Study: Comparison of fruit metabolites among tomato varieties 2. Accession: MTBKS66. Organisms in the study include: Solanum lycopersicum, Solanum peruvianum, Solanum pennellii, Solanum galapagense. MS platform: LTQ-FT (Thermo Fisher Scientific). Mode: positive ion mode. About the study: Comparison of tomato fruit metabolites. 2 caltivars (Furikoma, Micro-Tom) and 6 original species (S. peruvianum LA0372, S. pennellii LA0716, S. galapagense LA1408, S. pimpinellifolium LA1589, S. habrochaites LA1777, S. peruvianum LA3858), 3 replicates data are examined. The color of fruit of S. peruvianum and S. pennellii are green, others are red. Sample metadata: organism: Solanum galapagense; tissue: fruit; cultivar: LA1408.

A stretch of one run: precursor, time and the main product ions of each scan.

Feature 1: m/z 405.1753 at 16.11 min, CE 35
147.0140 16
231.1709 13
283.7028 41
315.2090 23
329.9921 21
337.4019 33
369.3451 13
385.3167 13
388.4781 13
396.0586 100

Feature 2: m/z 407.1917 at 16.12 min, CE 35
244.9338 67
260.1840 98
286.9953 23
301.9957 19
310.3174 20
320.3847 26
341.2909 20
365.2094 25
389.1371 100
399.2042 19

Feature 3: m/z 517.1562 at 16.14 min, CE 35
163.1464 100
324.8913 57
355.1052 12
499.0294 2
502.5359 2

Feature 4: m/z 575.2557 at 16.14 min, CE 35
407.2863 51
456.2711 20
481.9686 25
502.8922 92
512.8809 27
537.0945 19
539.7844 19
547.4764 23
557.2362 100
565.9106 67

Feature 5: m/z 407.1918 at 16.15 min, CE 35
245.0569 100
260.0879 40
287.0921 34
306.2615 27
317.1111 22
331.1328 20
342.2989 28
361.7674 29
389.1075 44
398.6980 79

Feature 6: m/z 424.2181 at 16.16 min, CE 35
209.0226 4
213.1765 4
214.2266 11
222.1897 5
227.1921 5
245.1028 100
311.2085 4
405.7206 6
406.4629 16
414.9814 6

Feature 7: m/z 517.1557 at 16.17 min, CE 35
163.0364 100
245.1996 3
324.2969 8
324.9775 48
354.9202 11
388.0681 5
499.1161 4

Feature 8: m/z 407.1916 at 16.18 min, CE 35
245.0507 56
287.0079 28
306.2312 72
307.1730 26
322.8645 21
329.8235 37
342.1480 27
389.3576 63
398.0418 28
398.8673 100

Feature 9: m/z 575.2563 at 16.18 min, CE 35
407.0486 79
413.1720 53
488.3007 53
500.1791 56
502.7072 96
520.7789 52
529.3156 75
538.4482 68
546.1084 73
557.1747 100

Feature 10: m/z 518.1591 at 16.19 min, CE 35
163.0937 100
164.1393 89
325.0591 50
326.0653 78
339.1341 42
355.8398 25
385.3074 18
388.9908 100
499.9935 35
501.1724 27

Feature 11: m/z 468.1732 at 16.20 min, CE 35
184.0482 4
202.1227 8
220.1207 100
450.1618 4

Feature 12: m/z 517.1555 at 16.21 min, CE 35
163.0750 100
242.1016 5
245.1075 3
324.1050 4
324.8677 51
355.0120 12
388.0539 10
401.0835 4
498.4547 4
499.2075 3

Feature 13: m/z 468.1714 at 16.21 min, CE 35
184.1966 4
202.2075 9
220.1012 100
449.9921 6

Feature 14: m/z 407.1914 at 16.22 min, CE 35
230.2749 29
260.0472 20
274.0080 28
277.0787 21
307.2550 66
370.9053 17
389.1128 16
397.2029 27
397.9489 100
398.7934 88

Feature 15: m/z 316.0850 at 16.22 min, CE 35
226.9868 100
270.1805 3
298.2241 31
298.9581 32

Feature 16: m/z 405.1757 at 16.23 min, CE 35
243.1825 33
258.1888 28
276.0986 23
327.1073 33
332.0516 22
361.1887 100
368.9970 21
374.1809 21
387.1326 97
396.3980 97

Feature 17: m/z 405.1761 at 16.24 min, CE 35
243.1105 33
340.3421 38
358.9646 26
366.2226 96
372.9862 24
375.2153 23
380.7375 56
387.2852 100
393.1076 31
395.6904 91

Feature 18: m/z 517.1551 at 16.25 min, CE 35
163.0629 100
242.1900 9
245.1602 10
324.9251 80
355.0248 11
388.1488 40
402.3250 9
428.2854 7
498.4654 13
499.1711 36

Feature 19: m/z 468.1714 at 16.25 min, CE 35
184.1757 5
202.1938 8
220.1464 100
450.1880 5

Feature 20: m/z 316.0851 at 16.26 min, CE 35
227.0282 100
270.1573 3
298.0086 27
298.8244 43
307.2573 3

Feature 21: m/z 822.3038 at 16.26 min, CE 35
268.2274 11
286.2456 19
304.1778 52
321.2112 20
322.1316 100
338.2335 12
339.1577 57
642.2768 13
660.1440 20
804.2742 78

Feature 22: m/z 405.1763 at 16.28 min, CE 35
306.6649 46
313.3716 8
331.6799 7
341.2053 14
348.0588 7
380.8944 66
387.2340 100
389.1141 39
395.6895 38
396.3797 25

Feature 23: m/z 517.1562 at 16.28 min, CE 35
163.1084 100
355.0833 18
388.1429 45
445.1881 17
449.8376 18
459.1051 23
462.8663 17
480.9849 37
498.5220 52
499.2384 66

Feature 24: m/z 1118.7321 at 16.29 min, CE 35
328.8400 33
665.6508 100
787.2415 36

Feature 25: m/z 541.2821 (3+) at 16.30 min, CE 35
491.4062 11
497.7905 4
509.6567 8
525.6462 6
679.8253 3
736.5404 100
737.4211 3

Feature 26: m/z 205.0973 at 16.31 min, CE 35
188.1062 100

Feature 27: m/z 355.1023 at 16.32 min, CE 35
163.0884 100
193.1594 12
205.0283 3
243.2838 5
263.0537 3
292.2814 3
310.0225 11
337.2888 5
339.3813 3
346.1842 17

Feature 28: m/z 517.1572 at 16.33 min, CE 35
163.0889 71
324.8658 37
338.1859 13
355.0212 30
388.2019 12
467.4285 12
481.0461 17
498.0949 13
499.0750 100
507.3863 13

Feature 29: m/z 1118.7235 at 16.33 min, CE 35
811.4171 100

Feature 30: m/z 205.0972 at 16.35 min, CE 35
188.0978 100

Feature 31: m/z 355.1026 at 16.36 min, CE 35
145.0797 3
163.0895 100
193.1154 13
267.2725 8
309.3603 5
309.9987 25
331.8735 5
336.9036 14
346.1186 25
346.9648 6

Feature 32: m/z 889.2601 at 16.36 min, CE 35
287.1531 83
419.1177 93
449.1202 100
491.1755 17
564.9687 16
581.0699 22
610.9493 52
727.1246 23
743.1050 25
756.8572 55

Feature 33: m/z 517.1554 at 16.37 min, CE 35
163.0136 100
205.1042 12
285.1537 8
324.8780 42
355.1273 32
421.9748 8
472.4905 8
498.5797 22
499.2773 92
500.2041 11

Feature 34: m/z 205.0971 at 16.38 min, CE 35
188.1254 100

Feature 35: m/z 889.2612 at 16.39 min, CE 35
287.1259 66
329.0773 16
419.1769 100
449.0972 100
581.0099 52
594.9437 30
610.8719 48
726.7379 29
743.3058 14
756.8774 54

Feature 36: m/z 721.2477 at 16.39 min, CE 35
205.0917 100
429.2576 3
463.2063 3
480.7999 8
499.0190 3
516.9404 6
541.1848 3
702.7109 3

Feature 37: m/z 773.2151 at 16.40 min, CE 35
303.2162 38
345.1344 2
413.1862 2
431.0410 2
449.0966 10
465.0076 100
592.9699 2
611.0308 34
626.8903 42

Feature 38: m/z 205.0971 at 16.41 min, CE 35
188.0409 100

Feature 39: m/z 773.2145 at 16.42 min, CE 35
303.1640 43
345.2027 3
449.0606 8
465.0361 100
592.9367 2
610.9276 41
626.9324 51
754.9871 2

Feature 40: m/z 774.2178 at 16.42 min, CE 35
303.1954 30
304.1677 31
450.0917 13
464.9689 61
466.1135 100
610.9785 27
611.9739 33
626.9599 29
627.9691 54
718.0586 7

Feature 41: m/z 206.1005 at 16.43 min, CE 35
189.0766 100

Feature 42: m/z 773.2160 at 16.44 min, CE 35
303.1286 37
345.1316 3
369.0176 2
413.1227 3
449.0890 8
465.1022 100
593.1501 2
610.8771 38
626.8402 48

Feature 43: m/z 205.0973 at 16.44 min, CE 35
188.1043 100

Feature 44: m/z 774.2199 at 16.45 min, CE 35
303.0977 38
345.1435 4
413.2381 2
431.1002 3
449.0760 15
465.0104 100
593.0878 2
610.9415 45
626.8776 55
754.9861 4

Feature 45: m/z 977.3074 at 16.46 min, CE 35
494.5505 24
515.0717 25
714.5558 22
715.3552 23
772.9017 82
774.0253 100
775.8027 58
785.9281 23
812.4035 75
848.2885 39

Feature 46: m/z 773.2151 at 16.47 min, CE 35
303.1687 39
345.2421 2
449.1243 10
464.9681 100
611.0267 39
626.9073 53

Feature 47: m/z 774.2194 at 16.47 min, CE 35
303.1106 38
345.0945 3
413.2197 2
449.0574 12
465.0547 100
466.1043 5
610.8958 44
611.9229 2
626.8950 53
627.9724 4

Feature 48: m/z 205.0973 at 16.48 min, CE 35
188.1209 100

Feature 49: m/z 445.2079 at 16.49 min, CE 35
204.9425 13
265.1318 65
283.0718 24
288.1879 22
306.1669 19
324.9843 17
349.0099 20
385.1931 70
427.2578 100
435.6718 47

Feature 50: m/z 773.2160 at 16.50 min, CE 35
303.0818 42
430.9585 2
447.1328 2
449.1705 11
465.0580 100
610.9316 37
626.9014 48

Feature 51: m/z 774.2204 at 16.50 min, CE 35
303.1706 43
304.1381 45
450.0841 21
465.0975 87
466.1329 94
611.9347 57
627.1237 27
627.9609 100
707.5516 25
756.2188 25

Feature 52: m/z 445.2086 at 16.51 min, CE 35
162.9190 34
264.9802 54
271.9077 28
303.1731 23
313.3167 25
324.9362 41
325.9288 100
427.2480 62
436.4951 33
437.4359 23

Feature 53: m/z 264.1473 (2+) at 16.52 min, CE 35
98.0947 5
115.1467 11
220.3739 2
223.2478 5
255.7928 100
305.1891 4
413.1498 27
414.2189 2
439.2500 5

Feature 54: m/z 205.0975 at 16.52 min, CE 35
188.0551 100

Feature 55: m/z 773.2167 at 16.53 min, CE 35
303.1100 42
345.2444 4
431.1147 2
447.1400 2
449.1421 9
465.0366 100
610.9431 35
626.9307 46
755.0654 3

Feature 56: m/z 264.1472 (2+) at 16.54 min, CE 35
98.1763 3
115.1242 12
223.1846 5
255.7630 100
305.2253 5
413.1446 31
414.1595 3
439.2218 5

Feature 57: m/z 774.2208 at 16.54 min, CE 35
303.1891 26
304.1627 25
449.0728 28
450.2745 24
465.1645 62
466.1003 95
611.9001 100
628.0574 78
707.7037 52
749.6029 25

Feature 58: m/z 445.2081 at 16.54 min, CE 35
145.1007 50
162.9018 50
247.9863 24
264.9454 72
265.9376 88
272.0917 19
313.2106 22
324.6639 96
326.1023 100
427.3662 53

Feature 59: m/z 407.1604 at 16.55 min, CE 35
245.1074 100
332.2001 4

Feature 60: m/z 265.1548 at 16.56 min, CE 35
114.1414 10
152.0661 7
177.0677 66
206.2332 19
248.1940 100
256.1921 8

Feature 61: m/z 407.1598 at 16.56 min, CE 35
177.0872 2
245.0762 100
332.1479 4

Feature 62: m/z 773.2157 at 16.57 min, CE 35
303.0873 40
345.2253 3
431.1775 3
449.0719 11
465.0496 100
610.9462 33
626.9830 43
736.1956 2
754.3057 3

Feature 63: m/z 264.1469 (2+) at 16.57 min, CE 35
98.1908 4
115.1378 9
220.2110 2
223.2054 5
255.6190 100
256.3082 8
305.1534 5
413.1158 26
439.2305 4

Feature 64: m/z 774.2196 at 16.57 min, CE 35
303.1265 29
303.9352 26
450.0232 33
465.0374 29
466.1197 100
610.9733 27
612.0602 48
627.1460 13
627.9942 57
755.9597 23

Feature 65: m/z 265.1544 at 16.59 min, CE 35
98.1215 2
114.1450 11
152.0259 8
177.0792 62
206.1531 18
248.1520 100

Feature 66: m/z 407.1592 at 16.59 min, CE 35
245.1228 100
332.0853 4

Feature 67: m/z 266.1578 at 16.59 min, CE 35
89.0901 2
114.1556 7
115.1486 8
116.1191 3
152.0485 4
177.1054 20
178.1204 41
206.1085 4
207.2121 14
249.0837 100

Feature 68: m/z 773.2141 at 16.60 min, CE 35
303.1859 56
413.2772 3
431.0847 3
449.0500 16
465.0593 100
487.0432 4
610.7774 42
626.8278 56
754.6879 14
755.3984 4

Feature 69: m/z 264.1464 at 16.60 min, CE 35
125.1068 24
127.0013 6
152.0255 75
206.0949 100
217.1498 9
218.9219 9
223.2295 9
236.7415 8
250.2197 16
256.2356 11

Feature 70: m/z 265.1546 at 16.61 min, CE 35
98.0608 3
114.0900 11
115.1130 8
152.0926 7
177.0424 69
206.1179 19
248.1791 100

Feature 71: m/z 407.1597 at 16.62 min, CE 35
245.1097 100
332.1854 3

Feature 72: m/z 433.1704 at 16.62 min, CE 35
361.2217 8
383.8530 6
396.4881 14
397.2773 32
398.1612 5
414.3885 100
415.4433 74
416.4179 12
424.1388 8
425.5020 19

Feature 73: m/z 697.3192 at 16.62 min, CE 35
548.2375 34
553.5502 66
559.4149 39
565.3971 37
635.3920 31
647.4380 64
653.2769 100
654.6551 33
679.2297 74
688.2065 33

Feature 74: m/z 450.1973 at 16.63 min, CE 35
145.1391 14
163.0872 19
171.1861 7
217.0627 19
235.0069 19
252.9500 51
270.2552 18
270.9449 92
288.7690 11
325.0394 100

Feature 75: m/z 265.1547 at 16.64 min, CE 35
114.1330 12
152.1180 8
177.1416 67
206.0955 18
248.1785 100

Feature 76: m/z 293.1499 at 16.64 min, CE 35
129.0945 19
130.1619 10
147.0676 100
155.1826 5
173.1623 4
230.1098 67
247.0563 24
257.2380 4
275.1004 36

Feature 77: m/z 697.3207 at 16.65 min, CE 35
265.1282 93
474.3198 41
516.7617 100
535.2302 44
553.4340 81
563.0103 91
608.9944 54
653.1932 89
679.2156 91
680.2416 54

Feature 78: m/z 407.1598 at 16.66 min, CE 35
245.0784 100
332.2051 5

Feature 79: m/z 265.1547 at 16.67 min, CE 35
114.0943 10
115.1024 8
152.1184 6
177.0764 65
206.1977 18
248.1707 100
256.2234 4

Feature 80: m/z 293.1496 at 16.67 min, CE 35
84.1095 4
147.0627 100
155.1727 3
173.0848 5
230.0932 58
247.1286 24
257.1460 4
275.1256 38

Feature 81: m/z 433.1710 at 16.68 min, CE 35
167.1334 13
185.2011 31
313.0099 10
327.6827 9
359.3155 23
361.4387 31
414.3661 31
415.4036 100
416.4226 31
423.8335 36

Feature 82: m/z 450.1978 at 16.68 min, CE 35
145.1931 8
161.0054 10
162.9133 17
171.1999 6
217.0000 21
235.1455 16
252.8322 59
270.1505 9
270.9304 86
324.9818 100

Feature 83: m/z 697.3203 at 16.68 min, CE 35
245.1928 32
550.9670 42
595.0662 58
601.7154 35
617.1960 39
641.9449 30
647.7758 58
653.3056 100
666.5460 27
678.9268 54

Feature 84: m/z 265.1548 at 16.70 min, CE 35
98.1224 2
114.0905 10
115.1037 7
152.1724 6
177.1292 59
206.1400 18
248.1495 100

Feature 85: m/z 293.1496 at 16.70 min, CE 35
130.1220 7
147.1147 100
155.1347 3
173.1600 5
230.1141 62
247.0108 22
257.1473 3
275.1025 38

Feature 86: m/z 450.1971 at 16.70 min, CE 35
145.0971 7
161.1055 7
162.9340 17
217.1210 18
235.0430 16
252.2727 10
253.0048 43
270.8734 100
289.0332 11
325.0411 95

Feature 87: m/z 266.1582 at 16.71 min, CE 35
114.1132 7
152.1603 4
153.0906 5
177.0708 21
178.1112 43
206.1577 5
207.1405 17
237.9433 2
248.0870 5
249.1091 100

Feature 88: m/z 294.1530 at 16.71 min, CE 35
126.0234 7
129.0919 27
147.1205 100
229.9933 33
231.0772 92
247.2133 11
248.1020 34
249.0935 96
275.1648 19
276.1383 54

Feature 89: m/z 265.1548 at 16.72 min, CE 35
114.1045 8
152.0987 7
177.0723 59
206.1233 17
248.1475 100
256.1762 3

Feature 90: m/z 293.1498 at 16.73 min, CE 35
129.1221 19
147.1190 100
155.1179 3
173.1868 5
230.0306 63
247.1247 24
257.0743 4
275.1814 36

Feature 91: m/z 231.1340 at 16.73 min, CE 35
83.0615 2
101.0868 4
129.0710 96
130.0827 30
147.0916 42
213.2396 66
214.0641 100

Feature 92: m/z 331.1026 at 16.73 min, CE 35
193.1085 2
211.0966 33
235.0981 32
247.0902 3
265.0995 10
277.0451 32
295.0715 21
313.0771 100

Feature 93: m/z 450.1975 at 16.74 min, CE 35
145.1173 14
161.0432 8
163.0092 14
217.0447 19
235.1621 18
252.9051 61
270.8964 100
324.9018 98
381.7812 9
432.4243 11

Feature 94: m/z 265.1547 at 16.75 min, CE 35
98.0875 3
114.1168 11
115.1023 8
152.1606 8
177.1021 65
206.2004 17
248.1487 100
256.2384 3

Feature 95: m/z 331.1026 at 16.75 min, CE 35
193.0936 3
211.0992 31
235.1046 32
247.1567 2
265.0547 12
277.0335 29
295.0073 21
313.0435 100

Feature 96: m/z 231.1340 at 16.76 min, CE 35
83.0430 2
129.0820 87
130.0814 29
147.0910 40
213.0823 51
214.0403 100

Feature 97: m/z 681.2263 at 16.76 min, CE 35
293.1898 68
342.2543 66
390.0626 73
466.8626 100
559.3875 56
579.0330 84
583.4592 59
621.6277 47
624.1227 72
653.6011 54

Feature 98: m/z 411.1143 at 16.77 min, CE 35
231.0856 89
239.2024 23
263.0890 28
332.0435 39
343.1260 36
347.0111 100
364.9330 60
392.4467 38
393.1355 49
401.8354 53

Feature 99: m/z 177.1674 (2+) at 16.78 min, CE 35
151.1014 11
168.6416 100
203.2683 18

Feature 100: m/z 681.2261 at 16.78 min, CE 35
342.1544 64
437.3916 23
564.9507 26
637.4861 49
641.6092 24
643.3008 52
663.2660 100
664.4897 31
667.1187 52
671.8901 71

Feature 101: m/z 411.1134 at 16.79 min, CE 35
230.9921 97
249.1991 26
287.1015 25
321.1790 24
343.0527 27
347.2465 100
392.2521 29
393.0857 60
396.1388 55
402.3856 23

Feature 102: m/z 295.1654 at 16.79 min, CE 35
114.1060 9
115.1319 4
182.1422 11
207.1058 100
236.1192 23
249.0767 6
250.1450 4
278.1294 64

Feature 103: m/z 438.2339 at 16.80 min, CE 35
258.1973 3
276.2000 100

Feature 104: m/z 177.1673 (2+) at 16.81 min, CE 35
151.1077 13
160.2785 3
168.7038 100
203.1934 20

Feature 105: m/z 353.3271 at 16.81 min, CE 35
279.2437 100
335.3340 22
336.3483 15

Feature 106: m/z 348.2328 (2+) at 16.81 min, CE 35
112.1262 6
129.2296 9
131.0581 22
160.2489 18
163.0935 49
168.7683 25
177.1489 100
203.2534 8
208.2695 12
279.2774 17

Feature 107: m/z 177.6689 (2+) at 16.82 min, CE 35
151.1640 12
168.7930 100
203.1973 16
204.3343 2

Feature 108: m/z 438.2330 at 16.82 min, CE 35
258.1550 2
276.2049 100
420.2456 3

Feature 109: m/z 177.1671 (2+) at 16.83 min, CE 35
151.1530 13
160.2564 2
168.6278 100
203.2016 20

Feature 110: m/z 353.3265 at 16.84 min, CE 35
112.1540 15
129.1726 40
208.2182 25
279.2590 100
335.3653 23
336.3116 12

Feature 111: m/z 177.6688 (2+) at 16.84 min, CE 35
151.1847 13
168.7757 100
203.2419 18
204.2787 3

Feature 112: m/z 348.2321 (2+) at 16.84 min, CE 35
112.2189 5
129.2633 7
131.1656 22
160.2644 15
163.1326 49
168.7737 18
177.1749 100
203.2081 9
208.2276 14
279.2705 18

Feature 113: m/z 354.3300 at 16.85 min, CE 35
112.1452 14
208.2488 21
209.2212 20
279.3506 34
280.3055 100
336.3053 26
337.3032 15

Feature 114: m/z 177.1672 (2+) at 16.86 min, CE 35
151.1746 13
168.6926 100
203.2540 20

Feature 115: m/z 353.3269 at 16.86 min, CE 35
129.1521 36
207.2272 14
208.1868 25
279.2498 100
335.3797 20
336.2990 13

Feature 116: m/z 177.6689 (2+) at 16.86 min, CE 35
151.0781 11
168.7431 100
203.2341 18

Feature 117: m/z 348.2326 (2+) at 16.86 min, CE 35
112.1754 7
129.2005 6
131.1355 22
160.2491 18
163.0909 49
168.7354 25
177.2181 100
203.3325 7
208.2044 16
279.2949 16

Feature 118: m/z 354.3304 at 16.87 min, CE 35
112.1517 15
129.1683 30
203.2420 4
207.1839 8
208.2322 27
209.2565 15
279.3076 34
280.2567 100
336.3431 28
337.2616 14
